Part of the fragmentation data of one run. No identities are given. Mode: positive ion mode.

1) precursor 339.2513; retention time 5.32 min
#Mass	Relative intensity (%)
83.086	6
84.088	8
95.066	8
114.091	8
153.056	10
161.098	8
165.144	6
167.104	8
190.132	9
199.152	7
223.154	12
224.984	6
232.903	8
240.239	7
255.002	5
257.107	5
262.126	6
265.129	7
267.055	7
267.102	5
267.162	8
268.257	5
269.989	4
296.286	5
321.178	5
324.195	5
326.197	6
331.211	8
337.107	18
337.238	18
339.249	100

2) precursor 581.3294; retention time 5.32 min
#Mass	Relative intensity (%)
89.058	10
133.084	18
145.089	8
171.106	10
177.113	17
195.116	11
213.168	7
240.109	8
241.148	7
243.267	8
272.139	9
277.236	7
291.201	8
322.245	8
325.117	7
325.279	10
327.044	7
339.244	9
341.202	7
370.877	8
387.240	7
393.218	14
409.213	11
411.301	8
421.216	7
421.245	8
471.269	8
505.799	8
509.283	11
547.279	9
578.323	12
578.853	18
579.257	18
579.317	35
579.344	36
581.335	100

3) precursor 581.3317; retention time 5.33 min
#Mass	Relative intensity (%)
83.083	10
89.058	12
133.091	6
137.088	6
160.113	7
169.088	7
171.101	7
193.067	7
199.135	13
207.135	6
211.093	9
239.156	15
245.139	7
249.201	6
269.082	7
277.224	14
285.024	6
292.199	6
322.690	7
323.227	8
325.286	14
410.221	7
421.234	7
535.327	8
547.376	7
552.620	7
557.836	6
561.295	10
561.336	10
564.331	8
566.351	16
568.307	7
577.925	6
578.331	9
579.349	21
581.331	100

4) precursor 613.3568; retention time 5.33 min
#Mass	Relative intensity (%)
97.101	16
101.056	13
133.084	46
135.120	14
163.114	24
171.141	17
177.116	30
181.124	15
189.114	20
199.128	26
209.120	15
215.128	16
227.130	54
263.193	14
277.212	17
293.205	15
315.190	16
325.274	17
369.225	40
387.234	21
425.254	20
443.203	14
444.725	17
453.248	49
593.415	17
595.351	38
596.350	14
609.868	17
610.339	66
610.451	14
610.492	61
610.836	18
611.344	100
611.503	23
611.848	60
613.354	57

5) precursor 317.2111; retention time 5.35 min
#Mass	Relative intensity (%)
81.064	8
83.084	7
106.097	7
123.080	6
136.121	7
149.093	19
159.075	6
159.118	11
163.110	14
173.130	8
175.155	8
181.003	11
186.090	9
187.121	10
193.065	7
198.963	8
201.164	13
205.124	8
211.141	13
215.147	12
223.211	7
224.064	7
225.031	7
253.195	7
254.197	8
261.190	7
271.205	9
279.041	8
279.227	10
282.011	7
283.050	7
297.144	7
298.281	8
299.204	10
315.210	9
317.212	100

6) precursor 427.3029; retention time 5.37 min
#Mass	Relative intensity (%)
95.084	6
115.052	6
123.041	6
124.115	6
127.117	7
147.110	8
155.125	6
157.134	8
161.122	12
184.076	5
189.056	5
199.064	9
209.071	5
225.133	7
245.073	5
255.211	8
267.204	7
277.119	8
282.179	5
284.010	7
285.109	7
299.152	7
306.187	5
324.133	6
327.029	6
341.113	6
344.122	6
346.116	7
366.298	6
373.055	5
402.164	8
410.339	5
421.892	7
425.190	9
425.270	13
427.304	100

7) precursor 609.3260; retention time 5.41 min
#Mass	Relative intensity (%)
97.102	5
111.044	6
149.066	4
189.110	4
191.118	4
199.134	4
215.130	10
255.125	4
291.201	4
293.209	5
303.180	4
323.184	4
323.260	5
325.272	8
337.240	6
338.238	5
350.210	6
355.208	5
357.153	4
369.194	5
416.379	4
421.230	7
426.342	4
437.214	13
524.302	4
526.008	4
532.779	4
569.338	4
588.357	4
589.355	6
597.860	4
606.341	7
606.378	9
606.419	7
607.358	17
609.329	100

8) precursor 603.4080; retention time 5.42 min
#Mass	Relative intensity (%)
89.057	3
125.097	4
153.092	3
177.118	4
185.117	2
198.136	2
215.126	3
227.125	4
245.139	2
259.162	2
267.139	2
275.162	3
291.205	3
321.240	2
323.266	2
326.286	5
342.212	4
397.213	2
399.238	4
415.231	3
444.775	2
509.191	3
525.314	3
569.386	2
583.304	2
583.350	3
584.360	2
585.349	4
587.382	2
592.319	3
592.369	2
599.883	2
600.385	3
601.317	4
601.380	12
603.407	100

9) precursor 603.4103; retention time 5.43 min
#Mass	Relative intensity (%)
83.084	6
133.089	5
171.095	7
171.137	9
180.981	4
189.108	4
215.128	4
221.142	4
221.197	4
227.125	8
245.135	4
283.121	4
291.197	5
295.226	4
305.248	4
331.173	5
337.240	6
379.691	4
397.217	6
399.243	6
413.235	5
415.247	5
417.256	4
418.202	4
431.133	4
473.801	4
529.292	4
569.337	5
583.348	6
584.378	5
588.344	4
600.335	8
601.311	7
601.374	23
601.869	5
603.408	100

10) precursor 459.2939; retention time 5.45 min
#Mass	Relative intensity (%)
89.059	8
97.100	6
99.081	4
121.099	4
143.106	4
159.000	6
161.135	5
171.116	5
192.137	5
193.176	5
196.128	5
201.142	7
249.107	5
263.245	5
265.090	6
282.129	5
297.217	5
297.240	5
302.221	6
305.157	5
306.158	8
308.104	6
315.240	5
317.178	5
323.202	5
324.168	6
341.218	5
385.214	5
401.266	6
412.242	5
435.244	7
440.342	5
448.720	5
453.772	5
457.301	13
459.293	100

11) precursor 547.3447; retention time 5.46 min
#Mass	Relative intensity (%)
89.058	5
133.084	4
163.111	3
171.135	8
190.048	3
199.128	4
208.124	4
211.165	3
213.147	4
227.123	4
251.075	4
285.174	4
289.034	3
292.197	5
325.278	4
352.164	4
353.233	8
366.190	3
367.200	4
386.189	4
429.255	4
507.309	3
510.110	3
516.345	4
522.635	5
527.147	3
528.298	5
543.180	3
543.323	4
544.332	7
544.477	4
544.800	6
545.328	35
545.752	3
545.808	3
547.343	100

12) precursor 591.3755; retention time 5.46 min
#Mass	Relative intensity (%)
89.058	6
101.058	4
123.099	3
136.057	3
171.138	7
189.113	5
192.113	4
215.130	5
216.123	5
228.133	3
275.123	4
305.250	3
339.249	4
361.246	3
393.219	4
399.232	3
401.225	4
410.288	4
410.322	4
419.232	3
423.224	3
425.305	3
428.342	5
506.764	3
514.707	3
515.283	4
570.348	4
571.339	3
572.378	4
588.338	13
588.850	5
589.301	11
589.350	27
589.419	8
589.837	5
591.367	100

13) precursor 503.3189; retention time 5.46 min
#Mass	Relative intensity (%)
89.062	6
133.096	7
159.079	7
159.108	6
168.073	7
179.006	8
199.120	6
208.121	7
212.077	5
212.116	6
213.164	7
215.111	6
215.129	6
257.085	6
267.087	5
275.161	10
291.216	6
295.208	7
303.194	7
366.771	7
367.017	5
392.250	5
420.739	6
441.331	5
447.175	6
450.921	5
452.244	5
459.355	7
460.482	7
467.296	8
483.317	9
484.831	9
488.764	5
500.781	10
501.310	34
503.320	100

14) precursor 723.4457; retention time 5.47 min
#Mass	Relative intensity (%)
118.070	8
133.086	7
177.110	8
198.152	6
205.057	6
209.135	7
215.132	10
227.126	9
233.088	9
291.196	8
295.228	7
321.242	7
331.166	6
335.218	6
336.205	7
337.173	7
365.163	7
371.164	8
415.230	8
435.277	9
460.231	11
493.278	6
506.193	6
581.326	6
586.797	6
630.894	7
706.455	7
714.038	6
717.443	6
719.412	7
719.917	17
720.409	32
720.931	22
721.419	71
721.911	11
723.448	100

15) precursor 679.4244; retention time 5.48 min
#Mass	Relative intensity (%)
89.058	6
129.078	5
133.092	5
145.084	6
147.115	6
161.103	5
171.110	6
173.122	6
184.073	9
187.110	6
193.120	5
199.132	12
215.128	7
229.137	5
231.032	5
303.182	10
361.191	5
365.152	6
371.208	5
409.734	6
527.758	5
536.247	5
601.365	5
626.673	5
655.380	7
663.435	5
670.570	6
671.368	5
675.895	7
676.391	21
676.894	15
677.348	15
677.405	39
677.521	5
677.892	14
679.422	100

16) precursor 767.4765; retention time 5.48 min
#Mass	Relative intensity (%)
89.059	12
125.095	7
133.087	7
137.089	8
151.110	5
215.126	14
227.196	7
239.164	5
259.163	6
273.243	5
291.201	6
387.204	6
437.274	6
447.683	5
459.246	8
466.295	5
477.269	5
503.228	6
569.815	5
576.633	5
591.271	6
616.772	5
687.396	6
715.416	6
723.617	5
756.425	5
763.408	6
763.510	6
763.935	11
764.455	25
764.544	6
764.963	8
765.450	30
765.547	6
765.934	7
767.469	100

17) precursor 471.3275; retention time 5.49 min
#Mass	Relative intensity (%)
85.062	2
87.076	3
99.044	2
139.116	2
183.070	2
198.954	3
199.157	3
203.154	2
205.124	2
217.181	3
218.119	2
231.013	2
231.031	2
240.163	2
240.882	3
251.131	2
261.103	2
261.225	2
275.078	2
281.213	3
281.242	3
294.713	4
324.219	2
325.279	2
405.161	3
411.677	3
426.240	2
428.170	2
437.330	2
448.198	3
453.339	2
468.272	7
468.343	2
469.317	22
469.358	2
471.330	100

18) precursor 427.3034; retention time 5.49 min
#Mass	Relative intensity (%)
109.100	8
119.083	19
124.043	7
133.107	7
149.129	6
151.111	7
153.040	7
181.017	7
192.079	8
197.150	7
213.144	6
222.018	6
227.002	6
241.160	7
248.170	8
249.109	7
249.151	6
259.160	6
270.100	7
275.211	5
276.157	5
285.960	5
319.237	6
323.109	6
339.256	6
346.693	16
367.198	7
369.101	6
375.195	6
383.161	6
391.345	6
397.256	6
418.281	9
425.206	11
425.286	47
427.305	100

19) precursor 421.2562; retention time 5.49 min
#Mass	Relative intensity (%)
87.041	7
104.109	8
121.075	8
133.098	13
145.101	19
174.988	7
177.008	9
180.106	8
213.044	7
217.194	7
227.032	7
237.082	7
243.030	8
245.223	9
258.107	9
269.898	9
271.055	8
288.063	8
322.174	8
335.197	7
336.207	8
337.069	10
341.154	9
341.256	7
343.684	11
377.270	9
380.210	8
389.703	7
391.178	9
403.175	7
405.299	7
411.218	8
417.112	7
418.993	8
419.249	18
421.252	100

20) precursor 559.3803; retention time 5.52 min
#Mass	Relative intensity (%)
89.058	1
125.059	2
127.112	1
133.087	2
160.990	1
161.094	2
165.127	1
201.133	1
227.125	2
235.179	1
237.024	1
243.119	2
245.140	1
275.149	1
319.233	3
326.163	1
339.247	1
357.285	1
388.248	1
399.239	2
407.219	1
415.190	1
442.242	1
506.341	1
511.339	2
522.404	1
523.361	2
540.346	2
551.052	1
554.316	1
556.332	2
556.371	3
556.808	1
557.310	5
557.364	13
559.383	100

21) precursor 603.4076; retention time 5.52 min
#Mass	Relative intensity (%)
124.048	2
133.084	4
169.141	1
177.114	4
193.201	1
213.115	1
227.124	2
228.129	2
229.147	1
239.177	2
243.179	1
245.133	1
279.240	1
301.160	2
301.238	1
305.247	3
321.246	2
327.684	1
333.211	1
371.233	1
397.224	1
397.269	2
425.340	1
437.232	2
443.355	1
454.255	1
471.337	1
495.329	1
539.191	2
584.376	2
585.318	1
587.330	2
600.379	4
601.248	1
601.391	13
603.407	100

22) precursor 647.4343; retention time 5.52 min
#Mass	Relative intensity (%)
99.043	2
121.102	3
133.087	4
139.033	2
148.092	2
163.029	2
199.083	2
199.129	3
201.051	2
215.126	6
253.144	3
265.191	3
288.232	2
321.240	3
335.219	2
337.248	2
383.205	2
457.316	3
493.256	2
514.984	2
537.352	2
562.304	2
598.345	2
613.342	2
631.405	3
632.352	3
634.773	2
643.899	3
644.034	2
644.411	4
644.468	3
645.035	2
645.410	21
645.850	4
645.885	3
647.433	100

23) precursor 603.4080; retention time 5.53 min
#Mass	Relative intensity (%)
81.068	2
89.059	3
133.087	4
143.104	2
144.086	2
177.109	2
189.109	2
199.135	4
227.128	2
227.202	2
266.142	2
294.168	2
305.249	3
319.224	2
325.282	2
333.206	2
347.166	2
359.176	2
512.268	2
534.193	2
565.337	2
569.343	2
569.885	2
580.334	2
583.341	2
587.326	2
593.336	2
599.870	3
600.316	2
600.383	4
600.846	2
601.381	16
601.676	2
601.748	2
601.848	2
603.408	100

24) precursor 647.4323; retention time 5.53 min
#Mass	Relative intensity (%)
95.084	4
121.101	3
125.094	3
137.094	3
151.110	4
155.068	3
155.109	3
163.115	3
177.112	6
177.155	3
185.086	3
195.054	3
198.126	4
199.132	4
227.126	5
239.168	3
251.083	3
253.142	3
255.180	3
261.223	3
265.191	3
295.235	3
369.175	4
371.236	3
393.209	3
477.336	3
523.373	3
588.327	3
609.445	3
627.404	3
633.304	3
644.408	5
645.352	7
645.406	30
645.868	5
647.433	100

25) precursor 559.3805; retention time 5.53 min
#Mass	Relative intensity (%)
84.051	3
133.091	4
147.117	3
149.089	3
171.101	3
173.088	3
184.126	3
199.134	3
216.121	3
227.050	3
227.130	3
229.144	3
238.151	3
239.239	4
269.150	3
277.223	3
307.263	4
335.220	4
365.235	3
367.205	3
386.257	3
398.152	3
451.256	3
473.331	3
503.347	4
531.168	4
531.338	3
539.367	4
541.340	3
543.405	3
546.618	3
548.277	3
556.341	8
557.276	5
557.365	18
559.379	100

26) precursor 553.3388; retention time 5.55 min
#Mass	Relative intensity (%)
89.056	23
99.040	7
121.070	5
125.077	7
133.083	12
177.112	6
195.097	5
199.133	5
209.159	7
220.796	5
239.162	6
243.120	6
245.139	6
264.198	5
291.196	10
301.225	5
305.241	7
306.254	6
311.263	4
319.227	5
321.241	6
325.274	6
350.102	6
374.126	5
379.211	5
399.224	7
401.212	5
464.656	5
474.274	5
496.332	4
507.606	7
535.323	8
536.324	5
550.300	7
551.326	33
553.332	100

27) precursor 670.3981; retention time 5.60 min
#Mass	Relative intensity (%)
89.058	13
131.084	17
133.086	11
185.149	13
187.115	15
199.094	11
199.132	20
201.113	12
215.129	19
227.198	19
239.140	14
243.096	14
251.082	11
261.045	12
271.171	13
281.249	16
293.176	18
307.194	17
343.187	12
429.240	12
467.316	11
531.313	13
591.349	12
622.041	11
637.400	11
648.183	12
650.433	14
651.415	13
653.393	18
660.724	12
667.375	36
667.902	21
668.377	27
668.422	21
668.894	23
670.402	100

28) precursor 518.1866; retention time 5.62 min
#Mass	Relative intensity (%)
95.088	12
124.935	12
133.068	13
133.085	20
137.101	12
155.108	18
163.113	13
163.142	11
168.110	11
193.107	20
200.018	10
205.953	15
237.151	11
253.057	10
257.083	17
267.163	12
281.252	12
288.945	12
292.195	12
307.260	11
307.276	12
319.089	10
362.074	21
365.179	12
401.066	11
406.061	22
413.202	17
424.081	15
479.195	15
485.311	12
510.882	11
512.271	14
515.299	20
515.355	100
516.305	32
516.368	26

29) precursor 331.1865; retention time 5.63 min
#Mass	Relative intensity (%)
107.086	8
109.098	15
113.082	8
121.099	8
125.095	13
132.025	8
133.099	11
149.059	11
158.064	8
163.153	8
175.014	8
177.124	8
183.100	10
195.084	7
203.141	6
216.108	7
231.086	7
239.241	7
245.066	7
257.002	6
257.107	8
269.081	6
271.145	7
279.195	6
281.058	8
282.217	8
284.167	8
288.875	6
295.085	7
313.131	6
313.215	8
313.270	8
320.174	8
323.195	11
329.146	6
331.189	100

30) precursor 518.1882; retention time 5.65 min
#Mass	Relative intensity (%)
144.962	12
145.089	16
177.112	18
185.116	14
215.131	18
217.148	27
229.121	10
257.089	20
263.243	16
277.215	10
278.099	11
280.093	13
296.093	14
307.268	12
345.195	11
357.237	11
362.074	22
371.243	18
382.145	11
391.871	11
401.050	26
406.068	25
413.199	14
422.277	11
453.877	10
455.158	15
481.272	12
485.587	11
497.208	10
510.608	13
515.295	26
515.353	100
516.203	14
516.305	28
516.365	29
518.182	26
